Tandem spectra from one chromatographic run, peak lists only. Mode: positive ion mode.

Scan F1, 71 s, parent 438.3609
Ion m/z | abundance
:-: | :-:
88.116 | 13
256.950 | 22
272.016 | 77
421.356 | 100

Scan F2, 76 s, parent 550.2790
Ion m/z | abundance
:-: | :-:
119.086 | 30
265.101 | 4
533.243 | 100
533.274 | 16

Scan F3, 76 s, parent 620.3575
Ion m/z | abundance
:-: | :-:
88.112 | 37
365.288 | 100
603.416 | 64

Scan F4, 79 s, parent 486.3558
Ion m/z | abundance
:-: | :-:
88.114 | 100
100.114 | 10
217.972 | 44
274.165 | 49

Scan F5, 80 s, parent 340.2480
Ion m/z | abundance
:-: | :-:
98.979 | 15
102.132 | 5
160.034 | 6
211.096 | 100
219.960 | 7
257.971 | 47
340.251 | 54

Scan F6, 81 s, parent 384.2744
Ion m/z | abundance
:-: | :-:
73.032 | 6
175.917 | 13
227.125 | 16
255.126 | 31
288.940 | 8
323.997 | 49
324.012 | 9
328.103 | 17
366.047 | 14
384.280 | 100

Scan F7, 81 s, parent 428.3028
Ion m/z | abundance
:-: | :-:
88.114 | 10
100.114 | 9
102.129 | 15
121.064 | 4
209.114 | 1
271.152 | 22
271.165 | 6
298.983 | 6
299.145 | 13
299.155 | 3
307.908 | 3
324.039 | 5
367.968 | 3
383.279 | 5
411.292 | 5
428.298 | 100

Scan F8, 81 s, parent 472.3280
Ion m/z | abundance
:-: | :-:
315.169 | 12
315.186 | 18
472.323 | 100

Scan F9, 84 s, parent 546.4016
Ion m/z | abundance
:-: | :-:
89.061 | 3
105.072 | 3
105.082 | 1
133.085 | 2
221.139 | 2
229.084 | 1
247.206 | 5
289.145 | 1
291.218 | 1
291.228 | 5
291.241 | 1
403.229 | 5
407.195 | 4
529.200 | 4
529.254 | 11
529.360 | 15
529.383 | 15
546.401 | 100

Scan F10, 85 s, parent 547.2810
Ion m/z | abundance
:-: | :-:
59.063 | 12
484.893 | 6
530.377 | 10
547.276 | 100

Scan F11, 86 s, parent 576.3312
Ion m/z | abundance
:-: | :-:
88.113 | 31
411.971 | 1
559.388 | 5
576.331 | 100

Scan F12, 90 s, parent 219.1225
Ion m/z | abundance
:-: | :-:
54.989 | 12
98.976 | 100
158.994 | 9
159.032 | 37

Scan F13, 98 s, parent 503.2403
Ion m/z | abundance
:-: | :-:
105.071 | 9
119.083 | 22
165.086 | 3
320.932 | 20
338.950 | 29
338.978 | 25
381.011 | 17
382.855 | 13
398.895 | 18
398.961 | 36
420.973 | 41
442.960 | 14
503.246 | 100

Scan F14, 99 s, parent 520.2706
Ion m/z | abundance
:-: | :-:
105.072 | 7
119.088 | 8
249.113 | 12
263.124 | 6
293.102 | 4
383.159 | 3
383.184 | 10
503.230 | 33
503.249 | 100

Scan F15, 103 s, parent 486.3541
Ion m/z | abundance
:-: | :-:
88.113 | 13
100.115 | 4
260.008 | 2
261.953 | 5
486.355 | 100

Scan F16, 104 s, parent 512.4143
Ion m/z | abundance
:-: | :-:
86.096 | 4
89.059 | 2
125.002 | 5
127.003 | 2
133.083 | 7
166.062 | 2
177.113 | 5
184.073 | 82
185.076 | 40
186.078 | 25
258.105 | 2
327.200 | 30
327.294 | 4
492.349 | 3
494.349 | 9
495.394 | 22
512.414 | 100

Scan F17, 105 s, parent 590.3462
Ion m/z | abundance
:-: | :-:
88.114 | 63
530.169 | 38
530.201 | 23
530.260 | 15
532.329 | 100
532.352 | 27
573.395 | 24

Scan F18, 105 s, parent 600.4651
Ion m/z | abundance
:-: | :-:
89.059 | 1
100.116 | 1
133.084 | 3
240.274 | 1
415.251 | 17
415.276 | 1
473.267 | 2
488.240 | 3
600.468 | 100

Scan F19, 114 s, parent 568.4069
Ion m/z | abundance
:-: | :-:
104.107 | 2
184.073 | 14
492.345 | 7
510.356 | 100
568.409 | 14

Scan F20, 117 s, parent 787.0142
Ion m/z | abundance
:-: | :-:
104.106 | 3
473.267 | 25
532.339 | 100
533.371 | 9
787.009 | 29

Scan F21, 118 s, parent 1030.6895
Ion m/z | abundance
:-: | :-:
184.072 | 1
492.338 | 1
510.349 | 4
510.383 | 1
532.336 | 2
776.006 | 1
938.590 | 1
1019.682 | 2
1019.695 | 1
1019.715 | 4
1019.742 | 2
1027.410 | 2
1030.690 | 100

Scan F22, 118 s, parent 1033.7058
Ion m/z | abundance
:-: | :-:
104.106 | 3
473.263 | 6
473.280 | 5
515.365 | 11
516.367 | 7
532.335 | 60
1025.693 | 73
1025.745 | 19
1033.698 | 100

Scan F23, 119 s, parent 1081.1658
Ion m/z | abundance
:-: | :-:
104.107 | 4
473.257 | 12
532.338 | 45
1020.641 | 2
1041.665 | 24
1050.169 | 13
1050.200 | 5
1050.660 | 5
1081.162 | 100

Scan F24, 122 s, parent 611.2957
Ion m/z | abundance
:-: | :-:
104.107 | 6
162.946 | 1
184.075 | 6
222.082 | 1
267.015 | 3
355.069 | 6
356.064 | 4
445.206 | 4
473.275 | 2
489.237 | 1
510.356 | 44
510.403 | 1
511.360 | 16
512.354 | 5
512.380 | 4
532.349 | 5
548.304 | 7
548.802 | 1
549.308 | 19
551.310 | 4
551.326 | 1
581.320 | 3
611.299 | 100

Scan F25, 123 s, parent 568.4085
Ion m/z | abundance
:-: | :-:
104.108 | 2
184.074 | 17
492.344 | 6
510.356 | 100
568.407 | 14

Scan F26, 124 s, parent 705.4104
Ion m/z | abundance
:-: | :-:
59.062 | 3
104.108 | 3
203.002 | 3
262.081 | 8
510.360 | 3
542.167 | 2
602.170 | 1
645.261 | 13
645.283 | 39
669.236 | 2
669.262 | 3
705.412 | 100

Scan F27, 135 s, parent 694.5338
Ion m/z | abundance
:-: | :-:
579.536 | 100
694.533 | 17

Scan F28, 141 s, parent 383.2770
Ion m/z | abundance
:-: | :-:
112.922 | 23
128.955 | 5
130.929 | 24
130.941 | 17
154.928 | 5
172.946 | 6
172.975 | 42
174.918 | 28
180.983 | 29
190.993 | 29
212.975 | 19
218.913 | 44
218.947 | 25
234.971 | 13
234.985 | 7
262.876 | 21
278.961 | 14
322.983 | 80
338.996 | 100
339.011 | 24

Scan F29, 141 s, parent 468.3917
Ion m/z | abundance
:-: | :-:
89.062 | 2
177.105 | 2
283.174 | 35
283.198 | 4
451.359 | 12
468.387 | 100

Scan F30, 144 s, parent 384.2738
Ion m/z | abundance
:-: | :-:
73.031 | 4
88.115 | 3
112.921 | 1
121.071 | 4
127.907 | 2
165.088 | 7
175.922 | 14
209.117 | 3
217.965 | 8
227.128 | 13
235.967 | 5
235.980 | 1
255.124 | 38
260.009 | 7
288.937 | 12
323.984 | 3
324.001 | 8
367.269 | 2
384.278 | 100

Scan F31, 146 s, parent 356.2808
Ion m/z | abundance
:-: | :-:
73.032 | 10
121.066 | 50
133.088 | 44
165.086 | 46
227.125 | 100
283.176 | 38
295.964 | 39
311.176 | 97

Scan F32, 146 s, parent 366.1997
Ion m/z | abundance
:-: | :-:
88.114 | 19
201.042 | 5
236.941 | 12
279.092 | 100
305.853 | 13
329.833 | 3

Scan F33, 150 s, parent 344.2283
Ion m/z | abundance
:-: | :-:
98.984 | 33
152.067 | 7
153.068 | 3
168.057 | 6
174.990 | 28
215.029 | 8
250.999 | 20
251.049 | 3
327.006 | 59
327.078 | 100
327.107 | 3
327.183 | 4
327.202 | 9
344.231 | 5

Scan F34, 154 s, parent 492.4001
Ion m/z | abundance
:-: | :-:
81.070 | 4
86.095 | 18
102.131 | 14
251.042 | 16
251.053 | 26
307.107 | 30
363.164 | 100
363.192 | 9
367.035 | 19
369.028 | 19
411.089 | 5
419.219 | 10
419.234 | 79
433.279 | 55
475.291 | 55
475.307 | 80
492.402 | 83

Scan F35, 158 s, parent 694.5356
Ion m/z | abundance
:-: | :-:
155.011 | 5
579.531 | 100
677.374 | 5
677.413 | 11

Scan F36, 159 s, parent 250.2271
Ion m/z | abundance
:-: | :-:
88.111 | 6
100.111 | 14
107.075 | 14
166.059 | 31
232.140 | 5
250.230 | 100

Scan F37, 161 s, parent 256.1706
Ion m/z | abundance
:-: | :-:
89.063 | 10
105.044 | 7
113.959 | 31
133.089 | 83
163.078 | 69
195.953 | 30
239.131 | 100
239.148 | 54
239.159 | 22

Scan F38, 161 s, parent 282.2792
Ion m/z | abundance
:-: | :-:
180.976 | 12
223.143 | 4
282.277 | 100

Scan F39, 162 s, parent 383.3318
Ion m/z | abundance
:-: | :-:
112.924 | 2
121.065 | 3
130.930 | 6
130.939 | 3
174.935 | 10
200.935 | 4
217.922 | 1
218.909 | 1
218.922 | 10
218.946 | 8
256.970 | 1
260.999 | 17
262.902 | 12
262.976 | 3
322.920 | 2
322.979 | 12
322.994 | 31
338.958 | 7
339.003 | 12
383.328 | 100

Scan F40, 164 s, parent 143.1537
Ion m/z | abundance
:-: | :-:
59.063 | 13
83.001 | 1
83.047 | 1
84.082 | 7
101.038 | 1
101.108 | 12
102.090 | 1
125.112 | 1
143.154 | 100

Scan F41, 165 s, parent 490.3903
Ion m/z | abundance
:-: | :-:
100.115 | 23
389.181 | 15
473.132 | 4
490.395 | 100

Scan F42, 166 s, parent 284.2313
Ion m/z | abundance
:-: | :-:
73.031 | 26
88.113 | 15
89.064 | 18
102.967 | 2
133.087 | 16
214.160 | 6
239.147 | 100
267.145 | 79
284.227 | 37

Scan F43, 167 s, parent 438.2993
Ion m/z | abundance
:-: | :-:
169.023 | 23
229.965 | 18
239.151 | 4
315.951 | 17
334.009 | 4
421.273 | 100
421.361 | 24
438.298 | 15

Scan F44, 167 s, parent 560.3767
Ion m/z | abundance
:-: | :-:
104.111 | 5
165.089 | 1
403.245 | 6
501.294 | 19
560.371 | 100

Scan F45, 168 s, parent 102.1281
Ion m/z | abundance
:-: | :-:
58.067 | 1
60.048 | 32
60.084 | 18
74.101 | 1
102.129 | 100

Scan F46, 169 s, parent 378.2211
Ion m/z | abundance
:-: | :-:
100.112 | 4
105.074 | 8
182.092 | 6
214.961 | 4
232.939 | 3
255.977 | 6
256.964 | 23
257.921 | 5
257.969 | 35
268.971 | 2
271.939 | 3
279.092 | 2
359.931 | 8
378.225 | 100

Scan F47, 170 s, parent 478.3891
Ion m/z | abundance
:-: | :-:
88.114 | 47
193.875 | 5
235.936 | 1
478.388 | 100

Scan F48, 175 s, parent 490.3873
Ion m/z | abundance
:-: | :-:
100.111 | 45
296.197 | 4
490.393 | 100

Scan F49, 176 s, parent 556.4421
Ion m/z | abundance
:-: | :-:
73.049 | 4
207.032 | 9
208.035 | 3
209.032 | 7
223.063 | 18
224.066 | 8
225.064 | 12
266.999 | 11
268.000 | 6
268.995 | 15
281.051 | 12
282.052 | 9
283.050 | 17
297.084 | 4
299.082 | 3
343.020 | 3
355.072 | 21
356.074 | 18
357.068 | 70
371.104 | 35
371.230 | 11
372.102 | 18
373.102 | 100
447.110 | 3
505.104 | 3
521.136 | 9
539.147 | 17
556.442 | 47

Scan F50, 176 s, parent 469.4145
Ion m/z | abundance
:-: | :-:
59.061 | 3
88.114 | 38
133.084 | 34
283.177 | 36
409.248 | 27
469.411 | 100

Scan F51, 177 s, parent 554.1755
Ion m/z | abundance
:-: | :-:
73.049 | 3
207.033 | 16
223.064 | 20
266.998 | 21
281.052 | 23
297.080 | 6
341.017 | 4
355.069 | 65
371.101 | 100
519.141 | 5
537.137 | 8
537.164 | 6
554.175 | 40

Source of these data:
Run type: standard
Material: lipid standards
Method: QTOF positive mode
Title: Metabolomics Workbench ST000777 - GNPS - Metabolic Adaptations to Chronic and Acute Exercise in Overweight Adults (ATX-Study) preliminary data
Tags: Metabolomics Workbench, ST000777, MS analysis
